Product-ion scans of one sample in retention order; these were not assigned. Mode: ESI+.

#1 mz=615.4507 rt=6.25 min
|mz|abundance|
|---:|---:|
|89.0589|6|
|133.0854|8|
|177.1126|5|
|221.1381|2|
|227.2007|100|
|228.2041|16|
|597.4206|18|
|598.4241|6|
|615.4509|19|

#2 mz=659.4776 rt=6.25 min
|mz|abundance|
|---:|---:|
|89.0592|6|
|133.0854|7|
|177.1120|3|
|227.2007|100|
|228.2043|17|
|641.4467|11|
|642.4509|4|
|659.4768|17|

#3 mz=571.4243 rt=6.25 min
|mz|abundance|
|---:|---:|
|89.0586|6|
|133.0858|6|
|177.1123|4|
|227.2007|100|
|228.2038|15|
|553.3939|15|
|554.3989|5|
|571.4246|9|

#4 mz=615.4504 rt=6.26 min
|mz|abundance|
|---:|---:|
|89.0591|5|
|133.0857|7|
|177.1116|4|
|227.2007|100|
|228.2039|17|
|553.3943|3|
|597.4211|18|
|598.4250|6|
|615.4513|19|

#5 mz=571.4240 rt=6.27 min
|mz|abundance|
|---:|---:|
|89.0591|5|
|133.0853|4|
|177.1116|2|
|227.2007|100|
|228.2040|16|
|553.3952|14|
|554.3986|4|
|571.4229|8|

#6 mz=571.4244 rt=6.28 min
|mz|abundance|
|---:|---:|
|89.0587|4|
|133.0853|5|
|177.1115|3|
|227.2007|100|
|228.2040|16|
|553.3947|15|
|554.3983|5|
|571.4244|9|

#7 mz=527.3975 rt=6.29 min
|mz|abundance|
|---:|---:|
|89.0586|3|
|133.0853|5|
|177.1122|3|
|227.2005|100|
|228.2039|15|
|509.3684|17|
|510.3717|6|
|527.3961|6|

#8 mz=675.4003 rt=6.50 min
|mz|abundance|
|---:|---:|
|85.0985|5|
|89.0591|9|
|131.0677|5|
|133.0847|14|
|161.1278|6|
|175.1462|5|
|177.1126|22|
|188.1019|7|
|209.1174|5|
|243.1514|5|
|247.2029|6|
|291.2289|11|
|451.2328|7|
|495.2515|7|
|672.4307|9|
|672.9190|61|
|673.4474|100|
|675.4007|77|

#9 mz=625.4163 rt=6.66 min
|mz|abundance|
|---:|---:|
|212.9167|2|
|227.2005|35|
|228.2045|6|
|245.9377|5|
|247.9322|3|
|267.9410|2|
|289.9434|3|
|331.9539|3|
|393.9721|3|
|413.9766|3|
|415.9747|2|
|455.9901|3|
|475.9972|4|
|477.9872|3|
|540.0043|7|
|558.0130|4|
|622.0283|100|
|623.0319|32|

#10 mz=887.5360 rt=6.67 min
|mz|abundance|
|---:|---:|
|87.0423|2|
|95.0849|3|
|175.0949|2|
|181.0978|2|
|183.0636|2|
|407.3030|2|
|467.3194|2|
|801.4376|3|
|802.4355|2|
|824.7975|2|
|827.4440|2|
|828.4447|2|
|883.4315|2|
|883.5823|8|
|884.5925|5|
|885.5351|2|
|885.5850|2|
|887.5384|100|

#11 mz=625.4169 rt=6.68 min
|mz|abundance|
|---:|---:|
|227.2000|17|
|228.2046|3|
|243.9402|2|
|245.9365|3|
|247.9326|3|
|287.9467|3|
|290.9281|2|
|329.9588|2|
|331.9539|4|
|351.9608|2|
|393.9689|3|
|413.9766|3|
|475.9951|2|
|477.9902|4|
|540.0037|9|
|558.0147|3|
|622.0281|100|
|623.0319|26|

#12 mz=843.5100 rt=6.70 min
|mz|abundance|
|---:|---:|
|133.0827|4|
|247.2048|3|
|479.3134|2|
|539.3326|3|
|599.3523|3|
|600.3648|3|
|659.3734|3|
|719.4013|3|
|720.3999|3|
|779.4160|8|
|780.4112|7|
|839.4386|24|
|839.5574|8|
|840.4446|25|
|840.5514|6|
|841.4455|9|
|841.5567|3|
|843.5128|100|

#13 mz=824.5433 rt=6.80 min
|mz|abundance|
|---:|---:|
|255.2310|2|
|256.2350|2|
|595.3301|3|
|820.5908|2|
|824.5436|100|

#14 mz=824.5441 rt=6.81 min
|mz|abundance|
|---:|---:|
|255.2308|2|
|256.2355|2|
|595.3321|2|
|820.5861|2|
|824.5432|100|

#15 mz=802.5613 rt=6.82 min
|mz|abundance|
|---:|---:|
|89.0593|7|
|133.0853|10|
|177.1113|5|
|255.2320|100|
|256.2356|16|
|387.3104|3|
|802.5649|7|

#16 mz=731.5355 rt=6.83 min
|mz|abundance|
|---:|---:|
|89.0585|5|
|133.0855|5|
|177.1115|3|
|255.2320|100|
|256.2348|17|
|257.2389|2|
|507.2794|2|
|713.5038|9|
|714.5087|2|
|731.5357|19|

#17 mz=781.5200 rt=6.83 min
|mz|abundance|
|---:|---:|
|779.5142|100|
|781.5209|11|

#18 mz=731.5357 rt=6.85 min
|mz|abundance|
|---:|---:|
|89.0583|5|
|133.0852|5|
|177.1115|2|
|255.2321|100|
|256.2352|18|
|507.2781|2|
|713.5065|7|
|714.5069|3|
|731.5360|19|

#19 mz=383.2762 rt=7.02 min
|mz|abundance|
|---:|---:|
|121.0690|57|
|135.1202|35|
|163.8090|35|
|179.1844|28|
|191.1761|24|
|227.2061|32|
|247.2085|46|
|265.2103|19|
|265.2494|22|
|321.2450|33|
|325.2318|35|
|326.3122|32|
|367.3429|23|
|379.0018|19|
|381.0827|19|
|381.1944|33|
|381.2580|100|

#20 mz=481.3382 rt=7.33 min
|mz|abundance|
|---:|---:|
|80.0550|2|
|87.0431|3|
|89.0593|16|
|95.0862|4|
|133.0851|26|
|134.0896|3|
|155.1013|2|
|177.1107|10|
|283.2638|100|
|284.2667|21|

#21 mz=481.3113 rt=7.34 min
|mz|abundance|
|---:|---:|
|87.0421|3|
|89.0585|19|
|124.0819|2|
|131.0699|3|
|133.0849|29|
|155.0995|4|
|175.0954|3|
|177.1116|14|
|199.1235|2|
|221.1375|5|
|239.2345|2|
|283.2625|100|
|284.2669|23|
|285.2672|2|
|481.3063|85|

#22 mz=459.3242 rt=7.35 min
|mz|abundance|
|---:|---:|
|89.0584|23|
|107.0705|2|
|133.0855|22|
|155.0984|3|
|177.1111|13|
|221.1425|2|
|239.2326|3|
|283.2631|100|
|284.2681|17|
|309.1927|3|
|310.3118|3|

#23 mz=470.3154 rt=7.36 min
|mz|abundance|
|---:|---:|
|81.0691|4|
|89.0584|9|
|95.0825|4|
|99.1225|3|
|100.1204|4|
|109.0971|5|
|121.0966|3|
|123.1179|4|
|131.0686|4|
|133.0836|8|
|177.1073|7|
|210.1147|4|
|239.2347|3|
|283.1357|3|
|283.2630|100|
|284.2665|23|
|397.2618|4|
|468.3391|4|

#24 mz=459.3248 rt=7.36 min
|mz|abundance|
|---:|---:|
|89.0588|26|
|90.0624|2|
|133.0858|29|
|134.0888|2|
|155.1030|3|
|177.1112|17|
|221.1366|5|
|239.2361|8|
|283.2641|100|
|284.2650|25|
|285.2687|2|
|310.3072|3|
|371.2348|2|
|456.2829|2|
|457.3614|2|

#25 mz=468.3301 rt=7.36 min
|mz|abundance|
|---:|---:|
|89.0597|11|
|94.0932|3|
|111.0782|3|
|117.0897|4|
|133.0855|9|
|163.1462|4|
|177.1114|11|
|210.1159|3|
|235.1162|3|
|239.2381|4|
|265.1621|3|
|283.2622|100|
|284.2660|15|
|322.3182|3|
|397.2537|3|
|455.3557|3|
|466.2833|4|
|466.7834|4|

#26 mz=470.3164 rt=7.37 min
|mz|abundance|
|---:|---:|
|87.0430|3|
|89.0588|11|
|95.0837|4|
|117.0892|5|
|133.0867|6|
|166.0914|5|
|177.1118|3|
|221.1392|3|
|232.1318|3|
|283.1785|3|
|283.2634|100|
|284.2652|19|
|285.1980|3|
|287.2716|4|
|322.3094|5|
|351.1971|4|
|456.4071|3|
|470.3196|4|

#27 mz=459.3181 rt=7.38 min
|mz|abundance|
|---:|---:|
|83.0488|4|
|85.0996|4|
|89.0588|17|
|95.0854|4|
|133.0858|34|
|165.1180|5|
|177.1088|15|
|221.1390|9|
|239.2407|5|
|276.1492|3|
|283.2645|100|
|284.2659|29|
|310.3143|9|
|373.1283|3|
|443.3769|3|
|448.3507|4|
|457.2932|4|
|457.3388|5|

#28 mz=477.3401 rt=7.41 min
|mz|abundance|
|---:|---:|
|99.0425|5|
|111.0729|6|
|133.0916|6|
|157.1237|6|
|177.1238|11|
|195.0177|5|
|202.1190|5|
|206.1348|7|
|255.2315|100|
|256.2380|18|
|283.2637|31|
|310.2934|8|
|353.2212|6|
|419.2570|8|
|439.7511|6|
|457.3752|5|
|474.4126|5|
|475.3304|6|

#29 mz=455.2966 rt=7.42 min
|mz|abundance|
|---:|---:|
|109.0932|8|
|119.0874|10|
|124.0821|10|
|133.0870|16|
|141.0897|7|
|196.1397|12|
|206.1662|9|
|218.9529|6|
|227.2029|9|
|239.1443|6|
|245.0355|6|
|275.2660|11|
|283.2639|10|
|289.2953|10|
|331.3822|7|
|396.2277|7|
|453.3245|14|
|455.3003|100|

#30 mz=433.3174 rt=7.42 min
|mz|abundance|
|---:|---:|
|98.9834|37|
|109.0983|3|
|116.9979|5|
|131.0890|4|
|155.1409|4|
|172.9962|5|
|179.1797|7|
|255.2046|8|
|255.2330|100|
|256.2316|15|
|276.1927|4|
|283.2068|3|
|283.2711|8|
|291.1195|4|
|293.2780|3|
|375.2864|3|
|409.2960|5|

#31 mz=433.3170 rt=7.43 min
|mz|abundance|
|---:|---:|
|95.0852|3|
|98.9840|35|
|99.1124|4|
|109.1003|6|
|117.0390|4|
|119.0855|3|
|133.0841|4|
|139.1450|3|
|171.1331|4|
|179.1801|3|
|199.1761|6|
|221.2293|3|
|255.1802|4|
|255.2318|100|
|256.2316|15|
|273.1573|4|
|410.2781|4|
|430.2564|4|

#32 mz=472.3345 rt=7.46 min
|mz|abundance|
|---:|---:|
|89.0608|38|
|107.0708|10|
|120.0889|9|
|123.1189|13|
|133.0842|38|
|155.0975|9|
|177.1103|18|
|211.1674|8|
|215.1048|8|
|221.1299|12|
|243.1469|9|
|283.2386|11|
|309.2792|100|
|310.2769|15|
|412.3297|8|
|430.6864|8|
|469.3155|76|
|470.3147|26|

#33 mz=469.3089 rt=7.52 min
|mz|abundance|
|---:|---:|
|81.0706|56|
|89.0602|63|
|93.0705|53|
|99.1190|100|
|107.0835|44|
|152.1444|44|
|155.1059|35|
|163.0932|37|
|171.1538|39|
|231.0821|51|
|241.2150|40|
|283.2700|42|
|284.2615|61|
|303.1445|40|
|309.2736|72|
|351.6690|53|
|409.3472|51|
|421.3513|54|

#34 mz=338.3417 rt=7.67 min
|mz|abundance|
|---:|---:|
|89.0597|6|
|95.0850|7|
|114.0895|8|
|142.1588|6|
|169.1002|7|
|187.1087|6|
|195.1714|7|
|199.1970|16|
|209.1856|8|
|221.1312|9|
|224.1977|6|
|251.2380|6|
|282.2811|8|
|303.3034|7|
|321.2619|6|
|321.3121|8|
|331.1259|16|
|338.3376|100|

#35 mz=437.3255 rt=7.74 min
|mz|abundance|
|---:|---:|
|98.9833|100|
|99.9881|2|
|116.9941|8|
|267.1701|6|
|437.3253|69|

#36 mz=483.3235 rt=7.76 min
|mz|abundance|
|---:|---:|
|86.0575|7|
|95.0833|6|
|126.0531|4|
|127.0782|5|
|138.1015|5|
|144.1051|5|
|145.1028|5|
|230.1137|6|
|251.1600|5|
|273.7983|5|
|309.2720|9|
|365.2853|5|
|417.4909|7|
|423.4256|5|
|478.2865|5|
|481.3534|100|
|481.5512|5|
|483.3278|60|

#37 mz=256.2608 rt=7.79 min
|mz|abundance|
|---:|---:|
|85.1023|10|
|173.1328|6|
|195.0659|5|
|249.8873|7|
|253.9220|8|
|256.2623|100|

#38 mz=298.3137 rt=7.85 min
|mz|abundance|
|---:|---:|
|95.0863|7|
|105.0666|8|
|126.1141|9|
|137.1095|13|
|139.1134|10|
|173.1297|5|
|253.2516|5|
|254.8654|6|
|256.1929|10|
|256.2634|100|
|257.2653|25|
|279.2319|7|
|296.2934|12|
|298.3117|72|

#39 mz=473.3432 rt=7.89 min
|mz|abundance|
|---:|---:|
|80.0574|3|
|85.1011|3|
|87.0447|3|
|89.0584|30|
|95.0849|4|
|117.0893|10|
|133.0854|23|
|134.0891|4|
|177.1120|14|
|227.2033|4|
|267.2639|5|
|283.1767|3|
|311.2944|100|
|312.3004|19|
|313.2994|2|
|324.3265|2|
|444.9519|2|
|471.3294|4|

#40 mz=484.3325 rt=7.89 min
|mz|abundance|
|---:|---:|
|81.0302|3|
|83.0872|3|
|85.1006|4|
|89.0578|11|
|95.0825|3|
|115.1117|5|
|133.0874|4|
|166.0902|3|
|173.1502|5|
|249.2576|3|
|267.2691|5|
|289.2417|3|
|311.2950|100|
|312.2976|22|
|313.3034|2|
|377.2183|4|
|481.2631|5|
|481.3401|3|

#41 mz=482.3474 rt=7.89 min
|mz|abundance|
|---:|---:|
|81.0316|4|
|89.0591|6|
|95.0839|3|
|115.1109|4|
|117.0895|4|
|123.1161|4|
|133.0858|12|
|144.0821|4|
|147.0630|3|
|166.0886|4|
|177.1064|4|
|210.1156|5|
|267.2699|5|
|311.2953|100|
|312.2951|18|
|463.3893|5|
|480.2819|4|
|482.3405|3|

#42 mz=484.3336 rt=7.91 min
|mz|abundance|
|---:|---:|
|89.0599|9|
|107.0715|4|
|115.1110|5|
|124.0780|6|
|133.0862|5|
|144.0773|5|
|167.1797|3|
|177.1113|7|
|188.1051|8|
|210.1160|4|
|267.2669|10|
|268.2730|4|
|311.2935|100|
|312.2969|24|
|313.2961|3|
|353.2076|3|
|443.2666|3|
|481.3444|3|

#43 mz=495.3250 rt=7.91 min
|mz|abundance|
|---:|---:|
|80.0552|3|
|85.0909|3|
|87.0445|8|
|89.0577|20|
|95.0836|7|
|131.0692|5|
|133.0851|14|
|146.0943|5|
|155.1017|4|
|177.1146|7|
|221.1415|6|
|265.1614|4|
|267.2650|4|
|311.2953|100|
|312.2985|26|
|313.2998|6|
|493.3350|4|
|495.3202|76|

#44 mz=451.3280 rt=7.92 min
|mz|abundance|
|---:|---:|
|83.0857|4|
|89.0584|28|
|95.0841|4|
|98.9891|3|
|123.1192|4|
|133.0822|20|
|134.0876|6|
|171.1376|4|
|177.1126|22|
|178.1139|3|
|183.1760|4|
|243.1544|3|
|267.2674|7|
|311.2440|3|
|311.2939|100|
|312.2958|14|
|313.2972|5|
|448.2963|3|

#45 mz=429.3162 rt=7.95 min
|mz|abundance|
|---:|---:|
|85.0965|5|
|87.0413|5|
|89.0588|42|
|95.0833|6|
|123.1026|4|
|133.0844|20|
|135.1154|6|
|177.1151|14|
|199.1700|5|
|221.1354|5|
|267.2619|4|
|283.1720|4|
|283.2682|6|
|311.2937|100|
|312.2949|15|
|353.2165|5|
|369.3519|8|
|427.3002|6|

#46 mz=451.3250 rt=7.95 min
|mz|abundance|
|---:|---:|
|87.0439|12|
|89.0582|38|
|98.9823|18|
|117.0874|8|
|133.0849|49|
|134.0865|10|
|143.0732|11|
|165.1605|8|
|168.0950|12|
|183.1821|15|
|233.0149|10|
|233.1753|21|
|281.1507|9|
|291.2280|8|
|311.2965|100|
|312.1549|9|
|312.2842|16|
|363.7642|14|

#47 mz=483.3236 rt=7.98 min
|mz|abundance|
|---:|---:|
|90.0620|8|
|115.1176|10|
|117.0907|16|
|221.1070|8|
|228.1205|6|
|235.1180|7|
|251.2080|8|
|285.0674|8|
|297.0779|12|
|360.2185|7|
|365.2348|6|
|441.3010|8|
|480.5676|8|
|481.2590|6|
|481.3553|6|
|481.5399|18|
|483.3300|100|

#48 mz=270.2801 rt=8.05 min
|mz|abundance|
|---:|---:|
|109.0985|7|
|111.1157|7|
|270.2811|100|

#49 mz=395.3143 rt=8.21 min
|mz|abundance|
|---:|---:|
|126.1295|9|
|175.1166|9|
|190.9612|5|
|275.2737|8|
|292.7904|7|
|343.3359|6|
|375.2666|11|
|379.3151|6|
|393.2142|22|
|393.2924|8|
|393.3229|17|
|393.4102|6|
|395.3117|100|

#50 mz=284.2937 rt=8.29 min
|mz|abundance|
|---:|---:|
|125.0575|9|
|131.1015|7|
|226.8954|7|
|231.9008|6|
|282.2799|6|
|284.2968|100|

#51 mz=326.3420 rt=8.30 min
|mz|abundance|
|---:|---:|
|87.0429|8|
|88.0711|8|
|95.0858|8|
|113.0841|9|
|123.1154|6|
|184.1294|7|
|185.1322|5|
|201.1569|8|
|205.2016|10|
|284.2965|6|
|310.0417|5|
|324.3243|9|
|326.3448|100|

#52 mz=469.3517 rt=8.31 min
|mz|abundance|
|---:|---:|
|97.1044|13|
|149.1332|8|
|159.1145|9|
|177.1064|7|
|179.1810|12|
|233.0924|6|
|311.2959|7|
|351.3332|7|
|361.2047|7|
|364.6710|7|
|398.3114|6|
|420.2048|10|
|448.3628|7|
|466.3107|16|
|466.5235|9|
|467.2762|9|
|467.5372|9|
|469.3510|100|

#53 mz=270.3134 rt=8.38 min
|mz|abundance|
|---:|---:|
|153.1310|5|
|169.1597|6|
|211.0862|5|
|235.2401|5|
|252.1983|8|
|254.2461|6|
|270.3138|100|

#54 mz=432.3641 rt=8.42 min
|mz|abundance|
|---:|---:|
|98.9836|100|
|103.0343|4|
|107.9832|4|
|116.9940|17|
|163.0751|5|
|164.0828|7|
|176.0844|4|
|191.1043|22|
|191.1858|4|
|197.0114|6|
|198.9908|8|
|207.1314|4|
|214.9822|8|
|223.1159|4|
|230.0026|4|
|248.0169|3|
|416.3575|4|
|430.2749|4|

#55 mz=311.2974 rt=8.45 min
|mz|abundance|
|---:|---:|
|83.0838|6|
|97.0977|6|
|99.1118|5|
|111.1145|7|
|193.0768|4|
|211.1798|5|
|265.2154|5|
|311.2951|100|

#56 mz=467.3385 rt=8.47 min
|mz|abundance|
|---:|---:|
|93.0699|4|
|121.0985|5|
|151.0986|4|
|152.1454|6|
|155.0115|5|
|163.1507|5|
|171.0149|6|
|183.2068|4|
|228.2003|4|
|265.2587|4|
|283.1709|8|
|311.1874|5|
|356.1933|4|
|359.0833|5|
|452.6891|4|
|464.1985|4|
|465.3206|10|
|467.3387|100|

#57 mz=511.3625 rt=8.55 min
|mz|abundance|
|---:|---:|
|91.0745|4|
|115.0742|10|
|117.0873|15|
|157.1217|7|
|166.1249|4|
|175.1315|4|
|217.0189|5|
|219.0079|4|
|227.2009|7|
|233.1715|10|
|284.2032|4|
|312.3105|5|
|351.2424|6|
|417.6949|4|
|460.7401|6|
|493.5542|4|
|509.3242|8|
|511.3568|100|

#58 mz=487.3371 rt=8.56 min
|mz|abundance|
|---:|---:|
|81.0305|7|
|169.0389|8|
|175.0789|10|
|185.1527|8|
|187.0531|7|
|238.2491|7|
|247.2536|12|
|263.0831|34|
|264.0886|14|
|319.1485|63|
|320.1522|20|
|331.0652|8|
|375.2050|63|
|376.2087|27|
|393.3193|8|
|431.2722|26|
|485.3062|12|
|487.3328|100|

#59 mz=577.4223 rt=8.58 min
|mz|abundance|
|---:|---:|
|81.0296|19|
|86.0584|52|
|99.0794|16|
|117.0531|31|
|117.0896|75|
|130.0849|10|
|133.0984|16|
|144.1034|27|
|157.1007|11|
|175.1300|31|
|215.1433|12|
|227.2013|100|
|228.2038|16|
|233.1743|31|
|283.2680|13|
|291.2230|12|
|305.2293|12|
|575.3991|20|

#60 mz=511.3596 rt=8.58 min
|mz|abundance|
|---:|---:|
|82.0702|6|
|85.1020|6|
|87.0467|9|
|93.0668|5|
|109.0991|6|
|117.0898|14|
|133.0878|6|
|175.1334|10|
|227.1639|5|
|227.2042|19|
|279.2650|5|
|291.2260|6|
|299.2654|8|
|311.2939|7|
|496.4792|5|
|508.3323|9|
|509.2430|5|
|511.3602|100|

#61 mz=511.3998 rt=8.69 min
|mz|abundance|
|---:|---:|
|86.0967|9|
|133.0660|8|
|171.1367|7|
|227.1731|10|
|227.2015|16|
|271.2681|8|
|281.0926|9|
|282.2776|8|
|283.2705|11|
|295.1291|7|
|327.2170|18|
|367.3356|11|
|391.3473|7|
|431.2346|10|
|435.2949|8|
|439.3425|11|
|454.3460|8|
|511.3961|100|

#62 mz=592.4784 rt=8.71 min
|mz|abundance|
|---:|---:|
|87.0466|10|
|115.0734|13|
|115.1116|17|
|117.0517|9|
|117.0898|25|
|171.1391|59|
|172.1412|18|
|175.1355|20|
|199.1695|70|
|200.1691|14|
|215.1427|8|
|227.2003|54|
|228.2035|21|
|233.1748|25|
|255.2327|100|
|291.2195|9|
|310.3105|11|
|592.4816|60|

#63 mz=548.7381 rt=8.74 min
|mz|abundance|
|---:|---:|
|89.0622|10|
|99.0779|12|
|115.0729|9|
|117.0912|100|
|133.0848|11|
|144.0955|7|
|146.1131|12|
|175.1341|44|
|178.1144|8|
|199.1676|50|
|204.1551|19|
|227.2016|33|
|233.1734|25|
|309.2257|9|
|310.1472|8|
|311.2963|16|
|495.0185|7|
|546.4818|9|

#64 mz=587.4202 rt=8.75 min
|mz|abundance|
|---:|---:|
|87.0429|15|
|88.0455|9|
|99.0791|12|
|115.0717|8|
|117.0559|46|
|117.0893|45|
|175.1354|17|
|195.1537|12|
|307.2752|8|
|345.3587|13|
|404.3962|9|
|405.3701|9|
|428.3170|8|
|502.6532|11|
|525.4124|11|
|558.0150|12|
|583.8979|9|
|585.4368|100|

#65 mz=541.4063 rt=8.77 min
|mz|abundance|
|---:|---:|
|87.0435|17|
|89.0610|4|
|163.0964|6|
|171.1354|5|
|175.1278|4|
|177.1132|6|
|203.1292|7|
|237.9839|5|
|256.2599|6|
|282.2805|10|
|283.2935|9|
|329.2019|5|
|359.3699|4|
|501.8190|6|
|538.5284|6|
|539.4044|8|
|539.5390|6|
|541.4084|100|

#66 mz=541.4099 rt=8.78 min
|mz|abundance|
|---:|---:|
|87.0455|27|
|115.0751|9|
|175.1314|17|
|203.1284|14|
|205.1113|8|
|223.1467|9|
|225.0376|8|
|247.1979|8|
|282.2826|10|
|283.2791|37|
|285.0051|15|
|299.2687|7|
|400.9601|13|
|538.2853|8|
|539.3893|17|
|539.5361|12|
|539.5999|9|
|541.4076|100|

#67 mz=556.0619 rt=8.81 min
|mz|abundance|
|---:|---:|
|81.0303|28|
|87.0423|10|
|115.0776|12|
|117.0895|100|
|124.0861|11|
|157.1042|24|
|175.1331|43|
|176.1355|9|
|186.1248|29|
|215.1470|22|
|233.1781|47|
|244.1747|31|
|291.2127|15|
|389.2432|11|
|429.2914|9|
|487.3274|10|
|553.4064|30|
|554.4186|9|

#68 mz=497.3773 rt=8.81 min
|mz|abundance|
|---:|---:|
|98.9833|100|
|100.9886|8|
|111.1125|7|
|116.9923|11|
|145.0820|7|
|181.9083|8|
|195.2239|9|
|267.1724|10|
|377.3823|12|
|378.2502|8|
|435.3569|22|
|436.3602|11|
|457.3399|10|
|475.4116|9|
|493.3045|10|
|494.5626|25|
|495.5527|6|
|497.3789|61|

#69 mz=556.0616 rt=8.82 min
|mz|abundance|
|---:|---:|
|81.0297|46|
|81.0688|10|
|117.0898|100|
|124.0867|12|
|135.1029|12|
|175.1322|48|
|176.1416|12|
|186.1234|30|
|195.1491|15|
|215.1435|15|
|227.2017|14|
|233.1711|17|
|273.1837|13|
|291.2188|18|
|302.2104|15|
|487.3211|15|
|553.4092|9|
|554.4364|13|

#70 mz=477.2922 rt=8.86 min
|mz|abundance|
|---:|---:|
|98.9831|100|
|113.1311|3|
|116.9942|21|
|253.0381|2|
|267.1714|14|
|283.2629|3|
|309.1099|2|
|323.1562|2|
|363.1875|3|
|365.1751|6|
|383.1816|2|
|421.2282|5|
|435.3565|20|
|436.3616|5|
|437.3624|2|
|475.2918|2|

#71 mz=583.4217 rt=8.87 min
|mz|abundance|
|---:|---:|
|101.0582|7|
|101.0968|10|
|117.0838|8|
|121.1003|8|
|138.0933|6|
|171.1404|12|
|175.1282|6|
|227.1922|6|
|248.1686|8|
|291.2217|9|
|367.0891|7|
|403.4020|7|
|412.0407|8|
|479.2685|8|
|485.1497|8|
|558.0007|13|
|563.4908|6|
|583.4196|100|

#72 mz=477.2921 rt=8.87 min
|mz|abundance|
|---:|---:|
|98.9833|100|
|116.9934|8|
|253.0390|2|
|267.1727|14|
|268.1749|3|
|435.3550|10|
|436.3629|3|

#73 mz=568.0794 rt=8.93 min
|mz|abundance|
|---:|---:|
|108.0850|17|
|115.0744|16|
|117.0901|74|
|146.1125|26|
|175.1327|92|
|204.1564|14|
|233.1758|44|
|281.2929|16|
|282.2801|100|
|283.2823|29|
|299.3058|22|
|300.3091|11|
|309.3267|23|
|310.3137|94|
|311.3099|17|
|327.3362|21|
|565.5674|100|
|566.5687|63|

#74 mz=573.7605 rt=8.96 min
|mz|abundance|
|---:|---:|
|76.0735|17|
|89.0616|12|
|99.0802|19|
|101.0940|15|
|115.0766|19|
|117.0900|100|
|137.1098|17|
|175.1330|76|
|176.1341|14|
|186.1223|54|
|199.1362|13|
|204.1560|33|
|215.1454|32|
|233.1752|76|
|244.1635|28|
|273.1923|13|
|291.2171|14|
|571.4270|16|

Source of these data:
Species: Homo sapiens
Acquired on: maXis impact HD
Material: stool (fecal swab)
Extract: 90% ethanol-water
Method: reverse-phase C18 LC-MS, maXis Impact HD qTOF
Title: American Gut Phase 1 - Metabolomics
Tags: human, stool, fecal, metabolome
Repository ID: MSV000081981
